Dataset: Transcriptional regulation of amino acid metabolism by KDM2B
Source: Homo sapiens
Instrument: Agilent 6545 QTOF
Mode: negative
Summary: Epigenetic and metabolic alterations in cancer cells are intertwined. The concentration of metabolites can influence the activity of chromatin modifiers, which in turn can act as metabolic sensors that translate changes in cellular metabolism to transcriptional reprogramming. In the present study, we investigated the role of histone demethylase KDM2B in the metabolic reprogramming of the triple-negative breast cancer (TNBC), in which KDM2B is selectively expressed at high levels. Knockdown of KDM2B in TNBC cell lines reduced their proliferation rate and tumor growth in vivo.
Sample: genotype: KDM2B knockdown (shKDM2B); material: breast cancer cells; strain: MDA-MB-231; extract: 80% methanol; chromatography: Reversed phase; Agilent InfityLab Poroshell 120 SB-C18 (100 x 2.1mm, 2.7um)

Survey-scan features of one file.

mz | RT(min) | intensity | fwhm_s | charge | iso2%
531.0092 | 18.34 | 4.3e4 | 69 | - | -
305.0226 | 18.34 | 1.3e5 | 31 | - | -
413.2217 | 18.34 | 1.1e5 | 14 | 1 | -
244.9849 | 18.34 | 9.7e4 | 4 | - | -
152.9958 | 18.34 | 7.6e4 | 51 | - | -
346.2848 | 18.34 | 5.5e4 | 17 | - | -
158.9774 | 18.35 | 2.5e5 | 10 | - | -
393.2753 | 18.35 | 9.7e4 | 8 | 1 | 26
333.0183 | 18.35 | 8.5e4 | 83 | - | -
469.0289 | 18.35 | 8.3e4 | 94 | - | -
365.0236 | 18.35 | 5.8e4 | 109 | - | -
353.0042 | 18.35 | 5.6e4 | 118 | - | -
392.2797 | 18.35 | 4.4e4 | 25 | - | -
435.2111 | 18.36 | 1.6e5 | 12 | 1 | -
473.0043 | 18.36 | 6.1e4 | 66 | - | -
289.0121 | 18.36 | 5.1e4 | 2 | - | -
518.4053 | 18.36 | 4.9e4 | 7 | - | -
583.0411 | 18.36 | 4.5e4 | 31 | 3 | -
437.3217 | 18.36 | 4.4e4 | 10 | - | -
442.2843 | 18.37 | 5.3e4 | 13 | - | -
657.4365 | 18.37 | 5.0e4 | 20 | 1 | -
501.4146 | 18.38 | 3.7e5 | 6 | 1 | -
493.3831 | 18.38 | 1.7e5 | 9 | - | -
500.4181 | 18.38 | 9.2e4 | 5 | - | -
443.2801 | 18.38 | 7.4e4 | 10 | - | -
627.3781 | 18.38 | 5.8e4 | 10 | - | -
510.3359 | 18.38 | 5.1e4 | 14 | - | -
453.3165 | 18.39 | 1.3e5 | 8 | 1 | 29
599.5296 | 18.39 | 1.1e5 | 6 | - | -
435.3228 | 18.39 | 8.2e4 | 8 | 1 | -
445.3526 | 18.39 | 7.2e4 | 7 | - | -
534.3981 | 18.39 | 7.1e4 | 8 | - | -
656.4384 | 18.39 | 5.3e4 | 21 | - | -
585.4361 | 18.39 | 5.3e4 | 12 | - | -
461.3469 | 18.39 | 4.7e4 | 10 | - | -
579.3921 | 18.39 | 4.6e4 | 9 | - | -
386.3174 | 18.39 | 4.5e4 | 12 | - | -
407.3121 | 18.41 | 1.5e5 | 9 | 1 | -
614.4304 | 18.41 | 5.6e4 | 22 | - | -
570.4228 | 18.41 | 5.3e4 | 11 | - | -
439.3024 | 18.42 | 1.4e5 | 12 | 1 | -
571.4186 | 18.43 | 7.8e4 | 11 | - | -
496.3207 | 18.43 | 7.7e4 | 10 | - | -
201.8014 | 18.43 | 6.7e4 | 17 | - | -
447.3143 | 18.43 | 4.6e4 | 17 | - | -
395.0135 | 18.43 | 4.4e4 | 7 | - | -
433.3365 | 18.44 | 1.4e5 | 14 | 1 | -
409.2627 | 18.44 | 7.6e4 | 12 | - | -
391.2893 | 18.44 | 7.5e4 | 13 | - | -
497.0244 | 18.44 | 6.5e4 | 52 | - | -
587.4315 | 18.44 | 5.9e4 | 11 | 1 | -
609.5568 | 18.45 | 1.8e5 | 12 | 1 | 12
637.1495 | 18.45 | 9.1e4 | 13 | - | -
630.4420 | 18.45 | 6.2e4 | 12 | - | -
586.4363 | 18.45 | 5.9e4 | 11 | - | -
459.3792 | 18.45 | 5.7e4 | 13 | - | -
631.4399 | 18.45 | 4.7e4 | 12 | 1 | -
415.3249 | 18.45 | 4.6e4 | 13 | - | -
401.3093 | 18.47 | 1.2e5 | 14 | 1 | -
449.3300 | 18.47 | 5.1e4 | 13 | - | -
441.2983 | 18.47 | 5.0e4 | 14 | - | -
223.0195 | 18.48 | 1.5e5 | 110 | - | -
451.0383 | 18.48 | 7.6e4 | 42 | - | -
301.0119 | 18.49 | 8.2e4 | 78 | - | -
435.0076 | 18.49 | 5.4e4 | 29 | - | -
403.0015 | 18.49 | 4.8e4 | 18 | - | -
381.3370 | 18.51 | 1.4e5 | 13 | - | -
135.0085 | 18.51 | 5.0e4 | 33 | - | -
283.0212 | 18.52 | 4.9e4 | 7 | - | -
533.0422 | 18.54 | 4.7e4 | 11 | - | -
429.0360 | 18.54 | 4.3e4 | 12 | - | -
273.1269 | 18.55 | 1.4e5 | 21 | - | -
286.9965 | 18.55 | 1.0e5 | 44 | - | -
308.0428 | 18.55 | 7.9e4 | 28 | - | -
170.9862 | 18.56 | 8.5e4 | 52 | - | -
241.0104 | 18.57 | 2.6e5 | 164 | 1 | -
154.9913 | 18.58 | 4.7e4 | 28 | - | -
324.9925 | 18.58 | 4.4e4 | 14 | - | -
160.9755 | 18.59 | 1.5e5 | 48 | - | -
315.0275 | 18.59 | 6.3e4 | 81 | - | -
537.0178 | 18.61 | 6.6e4 | 89 | - | -
139.0000 | 18.61 | 6.5e4 | 26 | - | -
500.9996 | 18.61 | 4.3e4 | 10 | - | -
242.9429 | 18.62 | 1.1e5 | 37 | - | -
110.9744 | 18.62 | 9.7e4 | 23 | - | -
335.0726 | 18.62 | 9.0e4 | 25 | - | -
285.0009 | 18.63 | 1.0e5 | 42 | - | -
368.9989 | 18.63 | 8.8e4 | 96 | - | -
264.0366 | 18.64 | 3.4e5 | 36 | - | -
226.9942 | 18.64 | 2.9e5 | 39 | - | -
118.0351 | 18.64 | 2.7e5 | 31 | - | -
141.9931 | 18.64 | 1.2e5 | 44 | - | -
172.0267 | 18.64 | 1.1e5 | 25 | - | -
314.0256 | 18.64 | 6.0e4 | 18 | - | -
244.0692 | 18.64 | 6.0e4 | 25 | - | -
429.0176 | 18.64 | 5.7e4 | 6 | - | -
376.9855 | 18.64 | 4.9e4 | 10 | - | -
246.0623 | 18.65 | 4.0e5 | 28 | - | -
290.0697 | 18.65 | 3.3e5 | 27 | - | -
188.0388 | 18.65 | 3.3e5 | 31 | - | -
334.0758 | 18.65 | 1.5e5 | 26 | - | -
440.9986 | 18.65 | 6.8e4 | 126 | - | -
146.0300 | 18.65 | 6.6e4 | 20 | - | -
126.9998 | 18.65 | 6.0e4 | 45 | - | -
189.0351 | 18.66 | 3.3e5 | 31 | - | -
209.0033 | 18.66 | 2.8e5 | 77 | - | -
187.0424 | 18.66 | 1.4e5 | 25 | - | -
144.0317 | 18.66 | 1.3e5 | 32 | - | -
317.0067 | 18.66 | 9.3e4 | 43 | - | -
269.0059 | 18.66 | 7.4e4 | 49 | - | -
265.0325 | 18.68 | 2.9e5 | 35 | - | -
144.9906 | 18.68 | 2.4e5 | 42 | - | -
92.9942 | 18.68 | 2.3e5 | 38 | - | -
245.0659 | 18.68 | 2.2e5 | 27 | - | -
289.0732 | 18.68 | 2.1e5 | 27 | - | -
294.0643 | 18.68 | 1.5e5 | 31 | - | -
333.0803 | 18.68 | 1.1e5 | 24 | - | -
152.9992 | 18.68 | 9.5e4 | 17 | - | -
337.2051 | 18.68 | 8.2e4 | 12 | - | -
288.0770 | 18.68 | 7.2e4 | 20 | - | -
98.9475 | 18.68 | 4.8e4 | 23 | - | -
229.8815 | 18.68 | 4.4e4 | 31 | - | -
133.0106 | 18.69 | 1.6e5 | 37 | - | -
180.9880 | 18.69 | 1.2e5 | 18 | - | -
295.0602 | 18.69 | 1.0e5 | 30 | - | -
257.0056 | 18.69 | 6.3e4 | 37 | - | -
364.0679 | 18.69 | 5.5e4 | 28 | - | -
347.0531 | 18.69 | 4.5e4 | 22 | - | -
130.0159 | 18.70 | 4.2e5 | 36 | - | -
194.9875 | 18.70 | 2.3e5 | 39 | - | -
192.9279 | 18.70 | 1.1e5 | 51 | - | -
164.0409 | 18.70 | 1.0e5 | 36 | - | -
326.9886 | 18.70 | 8.6e4 | 57 | - | -
256.0772 | 18.70 | 6.7e4 | 10 | - | -
116.9986 | 18.71 | 3.1e5 | 15 | - | -
192.0332 | 18.71 | 2.3e5 | 33 | - | -
165.0374 | 18.71 | 2.1e5 | 34 | - | -
207.0458 | 18.71 | 2.1e5 | 31 | - | -
296.6169 | 18.71 | 1.0e5 | 16 | - | -
139.9963 | 18.72 | 3.5e5 | 42 | - | -
142.9896 | 18.72 | 2.2e5 | 43 | - | -
163.0044 | 18.72 | 1.8e5 | 20 | - | -
248.5812 | 18.72 | 8.7e4 | 22 | - | -
419.0325 | 18.72 | 5.7e4 | 7 | - | -
237.0376 | 18.73 | 4.0e5 | 33 | - | -
319.0639 | 18.73 | 4.0e5 | 34 | - | -
250.0569 | 18.73 | 3.5e5 | 31 | - | -
274.0607 | 18.73 | 3.2e5 | 33 | - | -
193.0295 | 18.73 | 2.3e5 | 29 | - | -
291.0656 | 18.73 | 1.9e5 | 12 | - | -
103.0229 | 18.73 | 1.5e5 | 21 | - | -
252.9672 | 18.73 | 1.1e5 | 24 | - | -
293.0685 | 18.73 | 1.0e5 | 23 | - | -
201.0219 | 18.73 | 8.9e4 | 24 | - | -
210.0634 | 18.73 | 6.5e4 | 23 | - | -
348.0588 | 18.73 | 5.0e4 | 35 | - | -
170.8320 | 18.75 | 3.4e5 | 30 | 1 | -
292.0314 | 18.75 | 7.3e4 | 15 | - | -
251.0536 | 18.76 | 2.6e5 | 29 | - | -
230.0537 | 18.76 | 2.3e5 | 31 | - | -
157.0147 | 18.77 | 2.1e5 | 31 | - | -
318.0676 | 18.77 | 1.6e5 | 32 | - | -
251.9684 | 18.77 | 1.6e5 | 19 | - | -
162.0422 | 18.77 | 1.1e5 | 32 | - | -
330.0484 | 18.77 | 5.6e4 | 33 | - | -
136.9084 | 18.77 | 5.1e4 | 6 | - | -
304.0524 | 18.78 | 3.4e5 | 42 | - | -
321.0568 | 18.78 | 3.2e5 | 32 | - | -
280.0481 | 18.78 | 3.0e5 | 33 | - | -
149.0228 | 18.78 | 2.7e5 | 33 | - | -
202.0185 | 18.78 | 2.1e5 | 26 | - | -
206.0493 | 18.78 | 2.0e5 | 31 | - | -
332.0410 | 18.78 | 1.1e5 | 39 | - | -
173.0268 | 18.79 | 2.4e5 | 33 | - | -
168.8351 | 18.79 | 2.3e5 | 31 | - | -
194.0294 | 18.79 | 1.3e5 | 32 | - | -
346.0560 | 18.79 | 1.1e5 | 29 | - | -
350.0514 | 18.79 | 1.1e5 | 37 | - | -
132.0121 | 18.79 | 1.1e5 | 36 | - | -
331.0446 | 18.79 | 8.9e4 | 36 | - | -
174.8280 | 18.79 | 8.0e4 | 25 | - | -
288.0338 | 18.79 | 7.2e4 | 26 | - | -
208.0448 | 18.79 | 5.3e4 | 29 | - | -
281.0448 | 18.80 | 2.2e5 | 35 | - | -
148.0266 | 18.80 | 1.9e5 | 35 | - | -
172.8290 | 18.80 | 1.6e5 | 34 | - | -
303.0555 | 18.80 | 8.3e4 | 35 | - | -
107.0141 | 18.80 | 7.4e4 | 63 | - | -
279.0528 | 18.82 | 1.7e5 | 31 | - | -
345.0604 | 18.82 | 6.6e4 | 31 | - | -
160.0265 | 18.82 | 5.5e4 | 15 | - | -
363.0717 | 18.82 | 4.9e4 | 15 | - | -
129.0196 | 18.83 | 1.1e5 | 18 | - | -
349.0553 | 18.83 | 9.5e4 | 31 | - | -
351.0477 | 18.84 | 5.9e4 | 17 | - | -
402.0442 | 18.84 | 4.7e4 | 31 | - | -
178.0170 | 18.85 | 4.1e5 | 33 | - | -
222.0242 | 18.85 | 1.1e5 | 33 | - | -
215.0416 | 18.87 | 6.6e4 | 35 | - | -
287.0384 | 18.88 | 4.5e4 | 22 | - | -
195.0255 | 18.89 | 1.3e5 | 16 | - | -
238.9961 | 18.90 | 7.8e4 | 35 | - | -
238.0364 | 18.90 | 7.0e4 | 30 | - | -
110.9838 | 18.90 | 6.1e4 | 28 | - | -
170.9899 | 18.91 | 6.9e4 | 58 | - | -
138.9998 | 18.93 | 5.5e4 | 14 | - | -
136.8620 | 18.93 | 4.5e4 | 4 | - | -
196.9846 | 18.94 | 8.7e4 | 39 | - | -
212.9968 | 18.94 | 6.5e4 | 14 | - | -
132.8665 | 18.95 | 1.5e5 | 36 | - | -
231.9311 | 18.95 | 1.2e5 | 61 | - | -
134.8635 | 18.96 | 8.7e4 | 32 | - | -
252.9935 | 18.97 | 5.2e4 | 24 | - | -
201.9314 | 18.98 | 1.5e5 | 28 | - | -
188.9322 | 19.01 | 6.2e4 | 42 | - | -
293.0446 | 19.03 | 7.5e4 | 28 | - | -
591.9649 | 19.03 | 4.6e4 | 25 | - | -
167.8356 | 19.04 | 4.6e4 | 69 | - | -
291.0521 | 19.06 | 6.0e4 | 20 | - | -
547.9562 | 19.06 | 5.9e4 | 30 | - | -
292.0486 | 19.09 | 9.9e4 | 33 | - | -
590.9269 | 19.09 | 6.0e4 | 31 | - | -
206.0325 | 19.18 | 6.1e4 | 22 | - | -
604.9050 | 19.20 | 4.4e4 | 57 | - | -
164.9262 | 19.21 | 1.6e5 | 45 | - | -
180.8987 | 19.21 | 1.3e5 | 66 | - | -
136.9084 | 19.22 | 6.5e4 | 55 | - | -
182.8957 | 19.22 | 5.1e4 | 72 | - | -
186.9329 | 19.22 | 4.5e4 | 50 | - | -
92.9263 | 19.22 | 4.5e4 | 2 | - | -
101.0228 | 19.24 | 7.5e4 | 30 | - | -
426.0222 | 19.31 | 1.6e5 | 43 | - | -
189.9307 | 19.35 | 4.8e4 | 9 | - | -
382.5504 | 19.41 | 7.3e4 | 37 | - | -
234.0254 | 19.49 | 7.4e4 | 39 | - | -
235.0217 | 19.51 | 5.4e4 | 40 | - | -
169.8328 | 19.52 | 4.6e4 | 74 | - | -
202.9964 | 19.52 | 4.6e4 | 28 | - | -
402.9941 | 19.53 | 6.3e4 | 58 | - | -
228.8850 | 19.53 | 4.9e4 | 70 | - | -
190.0178 | 19.53 | 4.9e4 | 25 | - | -
177.8437 | 19.56 | 8.2e4 | 116 | - | -
229.8815 | 19.57 | 9.2e4 | 80 | - | -
442.0176 | 19.63 | 5.3e4 | 69 | - | -
179.8407 | 19.68 | 7.6e4 | 105 | - | -
209.0275 | 19.68 | 5.0e4 | 56 | - | -
225.8454 | 19.69 | 5.0e4 | 152 | - | -
206.9719 | 19.74 | 4.5e4 | 31 | - | -
567.9147 | 19.75 | 1.5e5 | 112 | - | -
194.0342 | 19.83 | 1.9e5 | 102 | - | -
165.0200 | 19.85 | 1.6e5 | 50 | - | -
176.0242 | 19.85 | 1.5e5 | 18 | - | -
163.0408 | 19.85 | 1.4e5 | 75 | - | -
98.9543 | 19.86 | 1.7e5 | 54 | - | -
135.0093 | 19.88 | 4.7e4 | 61 | - | -
289.0581 | 20.00 | 1.1e5 | 79 | 1 | -
521.9840 | 20.04 | 7.4e4 | 159 | - | -
222.8518 | 20.12 | 4.4e4 | 104 | - | -
146.9372 | 20.15 | 1.2e5 | 3 | - | -
146.9372 | 20.22 | 1.3e5 | 5 | - | -
174.0080 | 20.49 | 7.0e4 | 51 | - | -
93.0063 | 20.50 | 4.7e4 | 33 | - | -
174.0080 | 20.67 | 7.3e4 | 22 | - | -
174.0444 | 20.87 | 7.6e4 | 9 | - | -
92.9264 | 20.98 | 4.7e4 | 6 | - | -
174.0080 | 20.98 | 6.8e4 | 6 | - | -
98.9543 | 21.11 | 5.2e4 | 3 | - | -
174.0080 | 21.14 | 7.0e4 | 3 | - | -
174.0080 | 21.40 | 6.0e4 | 4 | - | -
174.0444 | 21.72 | 7.7e4 | 27 | - | -
174.0080 | 21.89 | 6.4e4 | 7 | - | -
103.0386 | 21.93 | 5.0e4 | 29 | - | -
163.0409 | 21.97 | 5.7e4 | 24 | - | -
163.0044 | 22.32 | 4.4e4 | 6 | - | -
174.0444 | 22.38 | 7.7e4 | 173 | - | -
163.0045 | 22.54 | 4.8e4 | 4 | - | -
103.0386 | 22.60 | 5.2e4 | 33 | - | -
162.9849 | 22.67 | 5.7e4 | 10 | - | -
162.9849 | 22.81 | 5.9e4 | 11 | - | -
163.0044 | 23.02 | 5.1e4 | 7 | - | -
162.9851 | 23.35 | 6.0e4 | 5 | - | -
162.9850 | 23.47 | 5.5e4 | 6 | - | -
163.0043 | 23.80 | 4.9e4 | 3 | - | -
162.9849 | 23.85 | 5.5e4 | 7 | - | -
103.0386 | 24.19 | 5.3e4 | 94 | - | -
162.9850 | 24.38 | 5.7e4 | 21 | - | -
103.0021 | 24.41 | 5.4e4 | 15 | - | -
163.0043 | 24.68 | 5.2e4 | 4 | - | -
103.0386 | 24.69 | 5.1e4 | 14 | - | -
162.9850 | 24.77 | 5.5e4 | 3 | - | -
174.0444 | 25.00 | 7.0e4 | 19 | - | -
103.0386 | 25.03 | 5.0e4 | 20 | - | -
162.9850 | 25.16 | 5.3e4 | 6 | - | -
163.0045 | 25.20 | 5.0e4 | 17 | - | -
103.0386 | 25.38 | 4.6e4 | 6 | - | -
162.9849 | 25.48 | 5.9e4 | 15 | - | -
174.0080 | 25.53 | 5.7e4 | 2 | - | -
103.0386 | 25.53 | 4.9e4 | 8 | - | -
174.0444 | 25.65 | 6.1e4 | 9 | - | -
103.0386 | 25.67 | 4.7e4 | 5 | - | -
162.9849 | 25.70 | 5.7e4 | 11 | - | -
174.0080 | 25.76 | 5.9e4 | 8 | - | -
103.0021 | 25.76 | 5.2e4 | 5 | - | -
163.0044 | 25.86 | 5.1e4 | 5 | - | -
174.0444 | 25.89 | 6.7e4 | 14 | - | -
103.0386 | 25.96 | 5.0e4 | 8 | - | -
163.0045 | 26.03 | 4.7e4 | 2 | - | -
103.0021 | 26.04 | 5.0e4 | 7 | - | -
103.0386 | 26.33 | 5.3e4 | 19 | - | -
103.0021 | 26.39 | 5.5e4 | 3 | - | -
103.0386 | 26.54 | 5.1e4 | 7 | - | -
103.0021 | 26.64 | 5.1e4 | 4 | - | -
174.0080 | 26.72 | 6.1e4 | 6 | - | -
162.9850 | 26.92 | 6.8e4 | 162 | - | -
103.0386 | 26.99 | 5.0e4 | 20 | - | -
103.0386 | 27.10 | 4.8e4 | 4 | - | -
103.0386 | 27.26 | 4.9e4 | 2 | - | -
103.0386 | 27.34 | 4.9e4 | 9 | - | -
103.0021 | 27.46 | 5.6e4 | 8 | - | -
103.0386 | 27.59 | 4.7e4 | 6 | - | -
103.0021 | 27.78 | 5.4e4 | 4 | - | -
103.0386 | 27.87 | 4.8e4 | 6 | - | -
103.0386 | 27.99 | 4.8e4 | 9 | - | -
174.0444 | 28.00 | 7.4e4 | 216 | - | -
163.0043 | 28.05 | 4.4e4 | 4 | - | -
103.0386 | 28.22 | 4.9e4 | 4 | - | -
103.0021 | 28.26 | 6.1e4 | 4 | - | -
103.0021 | 28.41 | 5.2e4 | 4 | - | -
103.0021 | 28.53 | 5.5e4 | 7 | - | -
103.0386 | 28.70 | 4.9e4 | 4 | - | -
103.0021 | 28.77 | 5.9e4 | 4 | - | -
163.0046 | 28.79 | 5.3e4 | 4 | - | -
103.0021 | 28.86 | 5.6e4 | 3 | - | -
103.0021 | 29.01 | 5.3e4 | 5 | - | -
103.0386 | 29.16 | 5.2e4 | 32 | - | -
162.9850 | 29.36 | 6.5e4 | 43 | - | -
162.9851 | 29.59 | 5.9e4 | 7 | - | -
162.9849 | 29.74 | 5.7e4 | 8 | - | -
103.0386 | 29.78 | 4.8e4 | 5 | - | -
174.0444 | 29.79 | 6.5e4 | 7 | - | -
103.0021 | 29.80 | 5.6e4 | 11 | - | -
163.0044 | 29.90 | 4.8e4 | 4 | - | -
162.9849 | 29.93 | 5.9e4 | 5 | - | -
